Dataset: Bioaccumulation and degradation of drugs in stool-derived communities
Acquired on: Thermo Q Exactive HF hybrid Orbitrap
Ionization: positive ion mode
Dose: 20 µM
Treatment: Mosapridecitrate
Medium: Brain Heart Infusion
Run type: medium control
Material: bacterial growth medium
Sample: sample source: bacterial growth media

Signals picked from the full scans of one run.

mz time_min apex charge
169.0608 0.54 1.9e6 -
227.0113 0.54 1.8e6 -
152.0343 0.54 1.8e6 -
172.0969 0.54 1.2e6 -
452.1827 0.54 1.2e6 -
171.1129 0.54 1.2e6 -
342.2389 0.54 1.2e6 -
116.0821 0.54 8.1e5 -
182.0813 0.54 7.9e5 -
324.1919 0.54 7.4e5 -
410.2288 0.54 7.1e5 -
275.1600 0.54 5.0e5 -
360.1807 0.54 4.6e5 -
321.1813 0.54 4.4e5 -
255.1705 0.54 4.4e5 -
222.1126 0.54 4.0e5 -
305.1861 0.54 3.9e5 -
329.2071 0.54 3.8e5 -
127.0504 0.54 3.6e5 -
185.9843 0.54 3.6e5 -
82.0656 0.54 3.3e5 -
167.0816 0.55 2.0e6 -
398.2652 0.55 8.9e5 -
148.0605 0.55 4.5e5 -
311.1602 0.55 4.0e5 -
285.1237 0.55 3.5e5 -
117.0059 0.56 4.3e6 -
196.9566 0.56 3.8e6 -
217.9773 0.56 3.7e6 -
257.1431 0.56 3.0e6 1
175.9828 0.56 2.9e6 -
319.1864 0.56 2.3e6 -
301.2124 0.56 1.7e6 -
453.3073 0.56 1.7e6 -
112.0759 0.56 1.6e6 -
199.1441 0.56 1.5e6 -
241.0271 0.56 1.3e6 -
194.1289 0.56 1.1e6 -
402.0746 0.56 9.5e5 -
180.9418 0.56 8.4e5 -
379.1864 0.56 8.2e5 -
126.0915 0.56 7.9e5 -
406.1951 0.56 6.8e5 -
233.9883 0.56 6.5e5 -
239.1489 0.56 6.4e5 -
256.1759 0.56 6.1e5 -
280.1271 0.56 4.8e5 -
487.2918 0.56 4.5e5 -
344.2276 0.56 4.0e5 -
174.1126 0.56 3.5e5 -
287.1967 0.56 4.6e6 -
252.1232 0.56 4.3e6 -
273.1810 0.56 1.8e6 -
134.9564 0.56 1.6e6 -
152.1071 0.56 9.9e5 -
232.0639 0.56 8.4e5 -
178.0897 0.57 4.1e6 -
147.0075 0.57 3.1e6 -
365.9029 0.57 3.1e6 -
97.0400 0.57 2.1e6 -
158.0634 0.57 2.0e6 -
324.8763 0.57 1.5e6 -
111.0556 0.57 1.1e6 -
145.9858 0.57 3.7e6 -
221.9732 0.57 2.9e6 -
165.5012 0.57 2.7e6 -
198.1127 0.57 9.4e5 -
402.8903 0.58 4.1e6 -
255.9630 0.58 2.7e6 -
288.1998 0.58 1.2e6 -
243.1704 0.58 1.2e6 -
65.9941 0.59 2.2e6 -
292.1034 0.59 1.4e6 -
176.9507 0.59 1.2e6 -
62.0190 0.59 4.3e6 -
160.0344 0.59 3.8e6 -
62.9905 0.59 3.1e6 -
83.0166 0.59 2.6e6 -
145.4895 0.59 2.5e6 -
81.0041 0.59 1.9e6 -
373.0075 0.60 4.2e6 -
143.9902 0.60 3.1e6 -
161.0269 0.60 1.9e6 -
223.9684 0.60 1.3e6 -
260.9562 0.61 2.4e6 -
153.9931 0.61 1.5e6 -
63.0070 0.63 2.4e6 -
453.3072 0.63 1.3e6 -
157.0007 0.64 2.0e6 -
154.0864 0.65 4.2e6 -
162.0775 0.65 3.8e6 -
146.0602 0.65 3.1e6 -
115.0505 0.65 2.9e6 -
273.1810 0.65 1.6e6 -
305.1707 0.66 4.1e6 -
124.0759 0.66 4.1e6 -
204.1232 0.66 2.4e6 -
160.0969 0.66 2.1e6 -
168.1020 0.66 1.8e6 -
186.1126 0.66 1.2e6 -
